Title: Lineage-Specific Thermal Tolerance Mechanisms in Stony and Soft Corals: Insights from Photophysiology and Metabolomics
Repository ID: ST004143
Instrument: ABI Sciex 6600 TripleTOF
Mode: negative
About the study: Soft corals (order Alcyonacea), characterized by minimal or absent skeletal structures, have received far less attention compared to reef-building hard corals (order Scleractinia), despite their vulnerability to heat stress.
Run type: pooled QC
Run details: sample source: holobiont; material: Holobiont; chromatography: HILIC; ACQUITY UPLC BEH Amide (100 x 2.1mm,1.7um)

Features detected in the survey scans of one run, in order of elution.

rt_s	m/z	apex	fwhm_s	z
411	158.925	4.5e6	4	-
411	176.934	2.1e6	7	-
411	320.882	1.6e6	5	1
411	781.624	1.3e6	3	-
411	249.877	1.0e6	3	-
411	110.000	9.7e5	115	-
411	926.561	9.3e5	3	-
411	78.958	9.2e5	4	-
411	792.615	8.8e5	3	-
411	159.938	7.8e5	3	-
411	380.810	7.5e5	5	-
411	650.684	7.5e5	3	-
411	915.567	6.9e5	3	-
411	260.874	1.2e7	5	-
411	106.041	7.1e6	28	-
411	316.869	5.6e6	3	-
411	82.041	4.8e6	20	-
411	298.859	4.6e6	3	1
411	79.030	4.6e6	33	-
411	376.836	1.2e6	3	-
411	544.737	1.2e6	5	-
411	394.847	9.1e5	3	-
411	402.806	9.0e5	4	-
411	653.689	7.9e5	3	-
412	91.030	7.7e6	7	-
412	252.915	5.4e6	3	-
412	342.864	2.4e6	7	1
412	429.125	1.1e6	3	-
412	664.681	6.9e5	3	-
413	282.856	3.8e6	6	-
413	82.030	2.9e6	6	-
413	364.859	1.5e6	9	-
413	223.976	1.1e6	3	-
413	424.787	7.2e5	4	-
413	240.871	1.7e6	5	-
413	424.867	1.2e6	11	1
413	238.871	1.1e6	9	-
413	234.872	9.9e5	5	-
413	237.871	9.3e5	8	-
413	242.873	7.1e5	5	-
413	440.845	7.0e5	9	-
413	236.870	6.7e5	6	-
415	225.099	1.2e6	5	-
415	506.871	7.5e5	13	-
415	446.862	7.3e5	10	-
415	112.015	3.1e6	5	-
417	99.020	9.0e6	5	-
418	85.006	9.9e5	3	-
419	333.059	3.0e6	3	-
420	99.020	9.0e6	3	-
421	115.051	2.6e6	9	-
421	415.146	6.6e6	4	1
421	112.015	3.4e6	23	-
421	177.041	1.1e6	68	-
422	87.020	5.3e6	29	-
422	116.025	2.8e6	28	-
427	141.017	5.5e6	7	-
427	99.020	9.2e6	4	-
427	82.030	2.8e6	22	-
428	122.036	1.6e6	15	-
429	115.051	2.6e6	15	-
434	106.041	6.0e6	33	-
434	82.041	4.5e6	6	-
435	116.929	1.2e7	60	-
435	99.020	9.2e6	5	-
435	90.010	2.1e6	49	-
435	109.041	1.9e6	26	-
437	85.006	9.5e5	3	-
437	447.035	1.1e6	83	-
441	99.020	9.3e6	5	-
441	116.025	2.6e6	5	-
441	341.109	1.8e6	4	1
444	99.020	9.0e6	3	-
444	82.041	4.4e6	4	-
445	122.036	1.5e6	8	-
446	87.020	5.2e6	25	-
446	79.030	3.7e6	36	-
451	141.017	5.4e6	168	-
452	99.020	9.2e6	9	-
452	381.009	7.6e5	96	-
453	82.041	4.4e6	8	-
453	112.015	3.4e6	23	1
453	115.051	2.6e6	9	1
453	122.036	1.4e6	5	-
455	365.032	1.1e6	101	1
456	122.036	1.5e6	3	-
457	99.020	9.1e6	5	-
457	116.025	2.7e6	13	-
458	109.041	2.1e6	20	1
459	82.030	2.7e6	8	-
460	115.051	2.7e6	13	-
461	99.020	9.2e6	8	-
462	85.006	8.6e5	3	-
464	82.041	4.5e6	9	-
464	299.006	1.2e6	116	-
466	116.025	2.5e6	15	-
469	109.041	1.8e6	19	-
469	99.020	9.2e6	3	-
471	122.036	1.5e6	17	-
471	112.015	3.4e6	18	-
472	99.020	9.1e6	5	-
472	87.020	4.8e6	11	-
475	82.041	4.5e6	6	-
477	99.020	8.8e6	3	-
477	82.041	4.3e6	5	-
477	79.030	3.4e6	9	-
477	98.025	2.1e6	40	-
481	99.020	8.8e6	7	-
481	124.052	2.0e6	9	1
481	122.036	1.4e6	7	-
482	174.993	1.3e6	179	-
483	82.041	4.5e6	7	-
483	374.992	9.2e5	98	-
483	82.030	2.5e6	11	-
483	116.025	2.3e6	7	-
484	184.010	3.7e6	177	-
485	115.051	2.5e6	11	-
485	202.026	2.3e6	174	-
485	283.029	1.9e6	176	1
485	122.036	1.2e6	10	-
485	343.037	1.6e6	118	1
486	93.010	3.6e6	3	-
486	203.023	2.8e6	174	-
486	359.015	2.6e6	143	1
486	100.004	1.8e6	23	-
486	523.021	7.7e5	91	-
487	116.929	1.5e7	14	-
487	217.003	1.4e7	178	1
487	79.030	3.1e6	4	-
487	124.052	1.9e6	5	-
487	441.018	7.9e5	110	-
488	112.015	2.9e6	5	-
488	113.036	1.8e6	9	-
489	117.929	1.8e6	122	-
490	79.030	2.6e6	7	-
490	75.009	2.0e6	6	-
490	196.904	1.6e6	109	-
490	114.934	8.0e5	29	-
491	82.041	4.5e6	9	-
491	192.911	1.7e6	30	-
491	114.020	1.3e6	3	-
491	85.007	7.9e5	13	-
492	116.025	2.2e6	6	-
493	195.906	5.1e6	115	1
494	82.030	2.5e6	8	-
495	99.020	8.9e6	7	-
495	116.025	2.1e6	7	-
496	79.030	2.4e6	11	-
496	114.020	1.4e6	8	-
498	82.041	4.4e6	17	-
498	87.020	4.0e6	3	1
498	75.009	2.1e6	11	-
498	122.036	1.1e6	8	-
499	113.036	1.8e6	20	-
501	100.004	1.8e6	17	-
502	87.020	3.7e6	5	-
502	82.030	2.7e6	6	1
502	115.051	2.5e6	10	-
503	122.036	1.1e6	6	-
503	112.015	2.8e6	5	-
503	116.025	1.9e6	5	-
505	82.041	4.2e6	5	-
505	87.020	3.6e6	5	-
505	126.971	1.3e6	9	-
506	99.020	8.9e6	3	-
509	112.015	2.8e6	7	-
509	82.030	2.3e6	5	-
510	165.019	1.8e6	174	-
510	124.052	1.7e6	15	-
510	122.036	1.1e6	13	-
511	1067.891	7.8e5	3	2
512	113.036	1.6e6	7	-
513	115.051	2.5e6	10	-
514	79.030	2.2e6	13	-
514	96.970	1.6e6	18	-
514	114.020	1.5e6	10	-
514	99.020	8.6e6	8	-
514	818.262	5.2e6	3	2
514	82.041	4.5e6	5	-
514	112.015	2.9e6	3	-
514	82.030	2.2e6	4	-
514	98.025	2.1e6	14	-
514	109.041	1.5e6	6	-
514	829.250	1.1e6	3	2
515	126.970	1.4e6	11	-
516	116.929	1.0e7	31	-
516	109.041	1.5e6	21	-
516	899.289	1.1e6	3	2
517	112.015	2.6e6	3	-
517	82.030	2.2e6	19	-
518	100.004	1.8e6	7	-
518	83.025	1.5e7	4	-
518	99.020	8.3e6	4	-
518	87.020	3.4e6	3	-
518	96.970	1.6e6	5	-
520	75.009	2.3e6	18	-
521	91.030	3.9e6	7	-
522	99.020	8.2e6	3	-
522	87.020	3.1e6	5	-
522	100.004	1.9e6	7	-
522	112.015	2.8e6	8	-
524	124.052	1.6e6	7	-
524	78.959	1.2e6	29	-
524	83.025	1.5e7	3	-
524	98.025	2.2e6	4	-
525	79.030	1.7e6	3	-
526	87.020	3.2e6	3	-
526	83.025	1.5e7	7	-
526	115.051	2.4e6	9	1
527	96.970	1.9e6	9	-
528	91.030	3.6e6	11	-
528	112.015	2.6e6	8	-
528	78.959	1.2e6	5	-
528	122.036	9.9e5	12	-
529	98.025	2.1e6	9	-
529	96.970	2.1e6	14	-
529	100.004	1.9e6	5	-
530	82.041	4.6e6	7	-
530	113.036	1.5e6	4	-
530	116.025	1.6e6	27	-
531	99.020	8.2e6	9	-
532	115.051	2.6e6	18	-
532	114.020	1.5e6	5	-
532	113.036	1.6e6	4	-
534	124.052	1.7e6	7	-
534	114.020	1.6e6	3	-
534	100.004	2.0e6	7	-
536	116.929	7.9e6	7	-
536	112.015	2.5e6	3	-
538	91.030	3.4e6	4	-
538	121.030	1.0e6	135	-
538	87.020	3.1e6	12	-
540	98.025	2.2e6	6	-
540	338.893	1.9e6	68	-
540	112.999	1.4e6	36	-
540	85.006	8.2e5	3	-
540	122.036	8.6e5	10	-
541	124.052	1.6e6	6	-
542	82.041	4.7e6	5	-
542	83.025	1.4e7	4	-
543	87.020	3.0e6	5	-
543	82.030	2.0e6	7	-
544	112.015	2.6e6	13	-
545	91.030	3.5e6	5	-
545	98.025	2.1e6	10	-
545	78.959	1.2e6	11	-
546	75.009	2.5e6	28	-
546	114.020	1.6e6	19	-
546	124.052	1.5e6	11	-
548	92.025	1.6e7	4	-
548	83.025	1.4e7	4	-
548	100.004	2.1e6	5	-
550	82.041	4.8e6	15	-
551	91.030	3.4e6	9	-
551	87.020	3.2e6	7	-
551	117.929	1.0e6	3	-
552	350.860	7.7e5	61	-
553	98.025	2.0e6	4	-
554	99.020	8.0e6	9	-
554	122.036	8.9e5	6	-
554	112.015	2.5e6	5	-
555	272.883	4.4e6	75	-
555	82.030	2.2e6	15	-
555	273.883	9.8e5	75	-
555	258.927	6.8e5	63	-
557	116.929	8.3e6	27	-
557	78.959	1.0e6	34	-
558	98.025	2.1e6	5	-
558	124.052	1.6e6	9	1
558	108.020	1.7e6	21	-
559	113.036	1.5e6	9	-
559	122.036	8.2e5	3	-
560	87.020	3.3e6	9	-
560	99.020	8.1e6	15	-
560	82.041	4.8e6	15	-
560	112.015	2.6e6	7	-
562	83.025	1.4e7	11	-
562	91.030	3.3e6	15	-
562	115.051	2.7e6	21	-
562	114.020	1.5e6	12	-
562	87.020	3.1e6	5	-
562	100.004	2.1e6	13	-
565	82.030	2.0e6	7	-
566	100.004	2.1e6	5	-
566	79.030	1.6e6	19	-
566	112.999	1.4e6	11	-
566	122.036	8.7e5	12	-
568	98.025	2.0e6	5	-
568	135.945	1.8e6	67	-
568	114.020	1.4e6	3	-
569	75.009	2.6e6	19	-
570	96.970	1.4e6	5	-
570	117.929	9.7e5	21	-
570	137.941	8.0e5	53	-
570	82.030	2.0e6	6	-
572	112.015	2.8e6	13	-
572	82.041	5.2e6	5	-
573	83.025	1.3e7	4	-
574	113.036	1.7e6	10	-
575	99.020	7.9e6	8	-
575	124.052	1.6e6	11	-
576	112.015	2.9e6	14	-
576	100.004	2.0e6	5	-
576	114.020	1.6e6	13	1
576	122.036	8.9e5	9	-
576	74.025	8.0e5	24	-
576	89.024	7.9e5	113	-
577	83.025	1.4e7	4	-
578	87.020	3.2e6	3	-
578	82.041	4.8e6	5	-
578	98.025	2.3e6	11	-
578	124.052	1.4e6	4	-
579	83.025	1.4e7	4	-
579	99.020	8.2e6	4	-
579	109.041	1.5e6	51	-
579	96.970	1.3e6	23	-
580	75.009	2.6e6	13	-
580	108.020	1.7e6	21	-
581	82.030	2.1e6	9	-
583	92.025	1.5e7	3	-
583	100.004	2.2e6	10	-
584	116.929	6.6e6	8	-
584	99.020	7.7e6	3	-
584	114.020	1.6e6	8	-
585	83.025	1.4e7	7	-
585	82.030	2.1e6	4	-
586	124.052	1.3e6	3	-
587	164.035	1.0e6	155	-
588	173.958	3.9e6	22	-
588	82.030	2.3e6	3	-
589	115.051	2.8e6	21	-
589	234.922	1.2e6	13	-
589	244.961	9.7e5	13	-
590	166.984	3.8e6	41	-
590	124.052	1.5e6	5	-
590	370.869	8.4e5	12	-
590	233.924	1.7e6	12	1
590	293.891	9.7e5	13	-
591	83.025	1.4e7	3	-
591	99.020	8.1e6	3	-
591	87.020	6.1e6	13	-
591	304.928	7.6e5	13	1
592	232.925	1.1e7	13	-
592	292.892	4.3e6	13	-
592	98.025	2.5e6	11	-
592	174.955	2.5e6	21	-
592	155.947	2.0e6	17	-
592	256.961	8.0e5	17	-
592	310.902	9.4e5	15	1
592	286.911	7.3e5	13	-
593	91.030	6.1e6	24	-
593	156.944	1.4e6	15	-
594	115.051	3.1e6	8	-
594	109.041	2.1e6	9	-
594	83.025	1.5e7	11	-
594	99.020	8.6e6	11	-
594	106.041	6.8e6	13	-
594	82.041	5.1e6	3	-
594	112.015	3.2e6	7	-
594	196.994	3.0e6	17	-
594	94.981	2.0e6	42	-
594	208.935	1.4e6	16	-
594	111.020	1.2e6	11	-
595	126.970	5.4e6	9	-
595	86.000	2.2e6	8	-
595	95.025	2.0e6	7	-
596	91.030	7.9e6	3	-
596	82.041	5.0e6	3	-
597	118.005	1.6e6	11	-
598	74.025	1.3e6	41	-
598	254.961	6.9e5	20	-
598	246.981	6.7e5	13	-
598	94.981	2.5e6	4	-
598	120.057	1.4e6	12	-
599	98.025	2.9e6	5	-
599	76.970	7.5e5	3	-
600	73.041	9.7e5	434	-
601	82.041	4.9e6	3	-
601	115.051	3.1e6	3	-
602	126.970	7.5e6	7	-
602	79.030	6.7e6	10	-
602	93.009	5.0e6	6	-
602	95.025	2.2e6	7	-
602	113.036	2.1e6	20	-
602	254.031	8.0e5	46	-
603	120.057	1.7e6	5	-
604	83.025	1.5e7	3	-
604	106.041	9.6e6	10	-
604	79.030	8.9e6	3	-
604	105.046	2.6e6	11	-
604	90.010	2.2e6	7	-
606	93.009	6.4e6	5	-
606	109.041	2.6e6	9	-
606	118.005	2.3e6	8	-
606	405.278	5.6e6	3	1
606	486.250	3.4e6	5	1
606	86.000	3.0e6	12	-
606	412.249	3.0e6	5	1
606	301.217	2.9e6	5	-
606	470.255	2.0e6	5	1
